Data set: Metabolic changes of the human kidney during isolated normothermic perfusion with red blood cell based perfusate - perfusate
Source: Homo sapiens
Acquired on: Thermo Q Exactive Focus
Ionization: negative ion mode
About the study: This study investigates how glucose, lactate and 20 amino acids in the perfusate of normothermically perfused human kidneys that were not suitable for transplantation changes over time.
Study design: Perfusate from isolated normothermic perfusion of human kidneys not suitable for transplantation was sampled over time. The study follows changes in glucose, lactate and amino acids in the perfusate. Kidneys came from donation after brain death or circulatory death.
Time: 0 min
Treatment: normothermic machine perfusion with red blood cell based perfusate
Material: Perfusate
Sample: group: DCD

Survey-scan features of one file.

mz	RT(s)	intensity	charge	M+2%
285.065	88	7.9e4	-	-
432.088	88	7.3e4	-	-
325.238	88	7.1e4	-	-
235.120	88	6.3e4	-	-
126.905	88	6.3e4	-	-
389.093	88	5.8e4	-	-
330.918	88	5.1e4	-	-
226.024	88	4.5e4	-	-
524.111	88	3.9e4	-	-
433.103	88	3.8e4	-	-
231.124	88	3.1e4	-	-
187.007	88	2.5e5	-	-
233.154	88	1.5e5	-	-
307.264	88	1.2e5	-	-
246.075	88	8.3e4	-	-
343.266	88	7.6e4	-	-
267.054	88	6.9e4	-	-
397.368	88	6.7e4	-	-
331.264	88	6.5e4	-	-
363.251	88	6.3e4	-	-
208.926	88	5.3e4	-	-
359.083	88	5.2e4	-	-
357.068	88	5.1e4	-	-
361.235	88	4.8e4	-	-
128.950	88	4.2e4	-	-
130.957	88	3.3e4	-	-
298.046	88	2.8e5	-	-
379.252	88	2.7e5	1	-
301.217	88	2.7e5	1	-
377.236	88	2.5e5	1	-
311.295	88	2.4e5	1	-
445.085	88	1.8e5	1	-
375.221	88	1.8e5	-	-
309.280	88	1.7e5	-	-
301.060	88	1.3e5	-	-
181.992	88	9.9e4	-	-
319.152	88	6.7e4	-	-
449.312	88	6.7e4	-	-
144.045	88	6.6e4	-	-
197.030	88	6.2e4	-	-
172.991	88	5.6e4	-	-
447.296	88	5.0e4	-	-
194.082	88	4.8e4	-	-
381.373	88	4.4e4	-	-
439.379	88	4.0e4	-	-
409.368	88	3.6e4	-	-
230.869	88	3.1e4	-	-
343.285	89	2.2e5	1	54
317.250	89	1.8e5	-	-
318.228	89	1.5e5	-	-
329.269	89	1.3e5	-	-
169.050	89	1.2e5	-	-
454.051	89	1.1e5	-	-
125.061	89	1.0e5	-	-
449.043	89	9.5e4	-	-
316.057	89	8.3e4	-	-
365.267	89	8.0e4	-	-
232.059	89	7.8e4	-	-
391.073	89	7.4e4	-	-
341.249	89	6.7e4	-	-
357.937	89	6.3e4	-	-
395.243	89	6.3e4	-	-
397.332	89	5.8e4	-	-
206.163	89	5.6e4	-	-
539.504	89	5.3e4	-	-
191.108	89	5.3e4	-	-
433.066	89	5.2e4	-	-
383.189	89	4.4e4	-	-
241.144	89	2.6e5	-	-
359.047	89	2.2e5	-	-
245.894	89	2.2e5	-	-
380.032	89	2.1e5	1	-
301.238	89	2.0e5	-	-
91.022	89	2.0e5	-	-
337.236	89	1.6e5	-	-
216.880	89	1.5e5	-	-
433.012	89	1.3e5	1	-
341.269	89	1.1e5	-	-
421.281	89	1.1e5	-	-
226.181	89	1.1e5	-	-
521.082	89	9.5e4	-	-
146.025	89	8.4e4	-	-
96.986	89	8.2e4	-	-
152.986	89	8.0e4	-	-
507.030	89	7.6e4	-	-
137.072	89	6.5e4	-	-
287.044	89	4.9e4	-	-
388.097	89	4.9e4	-	-
375.024	89	2.3e5	1	-
389.076	89	2.2e5	-	-
138.019	89	1.8e5	-	-
357.013	89	1.7e5	-	-
169.834	89	1.6e5	-	-
420.419	89	1.5e5	-	-
349.352	89	1.3e5	-	-
167.836	89	1.3e5	-	-
195.139	89	1.2e5	-	-
178.880	89	1.2e5	-	-
431.032	89	1.1e5	-	-
242.038	89	1.1e5	-	-
358.992	89	1.1e5	-	-
150.009	89	6.9e4	-	-
317.037	89	6.8e4	-	-
137.024	89	6.8e4	-	-
439.999	89	6.3e4	-	-
131.061	89	6.1e4	-	-
402.053	89	5.8e4	-	-
441.395	89	5.3e4	-	-
140.009	89	5.2e4	-	-
463.095	89	4.6e4	-	-
287.150	89	4.5e4	-	-
270.088	89	4.3e4	-	-
510.611	90	2.6e5	1	-
327.253	90	2.5e5	1	-
508.743	90	2.0e5	-	-
377.003	90	1.4e5	-	-
187.097	90	1.4e5	-	-
317.000	90	1.0e5	-	-
167.108	90	9.2e4	-	-
155.071	90	9.0e4	-	-
312.379	90	8.2e4	-	-
285.028	90	7.9e4	-	-
173.082	90	7.6e4	-	-
434.991	90	6.8e4	-	-
159.066	90	5.7e4	-	-
282.994	90	5.2e4	-	-
180.878	90	5.1e4	-	-
257.139	90	4.9e4	-	-
271.228	90	2.7e5	-	-
220.146	90	2.5e5	-	-
302.984	90	2.1e5	-	-
399.348	90	1.9e5	-	-
447.348	90	1.9e5	-	-
387.097	90	1.8e5	-	-
295.227	90	1.8e5	-	-
248.080	90	1.6e5	-	-
169.087	90	1.5e5	-	-
197.154	90	1.5e5	-	-
313.238	90	1.5e5	-	-
378.191	90	1.4e5	-	-
222.315	90	1.4e5	-	-
425.364	90	1.4e5	-	-
463.342	90	1.3e5	-	-
145.050	90	1.2e5	-	-
299.370	90	1.2e5	-	-
517.390	90	1.2e5	-	-
447.134	90	1.2e5	-	-
315.181	90	1.2e5	-	-
493.389	90	1.0e5	-	-
335.367	90	9.6e4	-	-
211.134	90	8.9e4	-	-
229.181	90	8.7e4	-	-
319.228	90	8.2e4	-	-
577.483	90	8.0e4	-	-
173.072	90	7.9e4	-	-
271.155	90	7.7e4	-	-
421.332	90	7.7e4	-	-
267.160	90	7.4e4	-	-
427.379	90	6.9e4	-	-
285.171	90	6.5e4	-	-
327.217	90	6.5e4	-	-
302.005	90	6.4e4	-	-
301.165	90	6.3e4	-	-
211.097	90	6.3e4	-	-
483.369	90	6.2e4	-	-
243.123	90	6.1e4	-	-
183.102	90	5.9e4	-	-
213.113	90	5.6e4	-	-
154.947	90	5.4e4	-	-
445.332	90	2.8e5	1	-
201.149	90	2.6e5	-	-
539.432	90	2.4e5	1	-
329.152	90	2.0e5	-	-
397.479	90	1.7e5	-	-
213.149	90	1.7e5	-	-
183.139	90	1.6e5	-	-
169.123	90	1.5e5	-	-
187.134	90	1.5e5	-	-
185.118	90	1.3e5	-	-
591.462	90	1.2e5	-	-
495.405	90	1.1e5	-	-
257.176	90	1.1e5	-	-
308.060	90	1.1e5	-	-
250.343	90	1.1e5	-	-
181.036	90	1.1e5	-	-
519.405	90	8.9e4	-	-
423.348	90	8.4e4	-	-
437.327	90	8.1e4	-	-
75.009	90	8.1e4	-	-
343.212	90	7.9e4	-	-
249.150	90	7.8e4	-	-
155.108	90	7.4e4	-	-
283.191	90	6.8e4	-	-
331.149	90	6.7e4	-	-
271.191	90	6.4e4	-	-
167.057	90	6.4e4	-	-
229.144	90	6.3e4	-	-
243.160	90	6.2e4	-	-
269.139	90	5.5e4	-	-
117.019	90	5.4e4	-	-
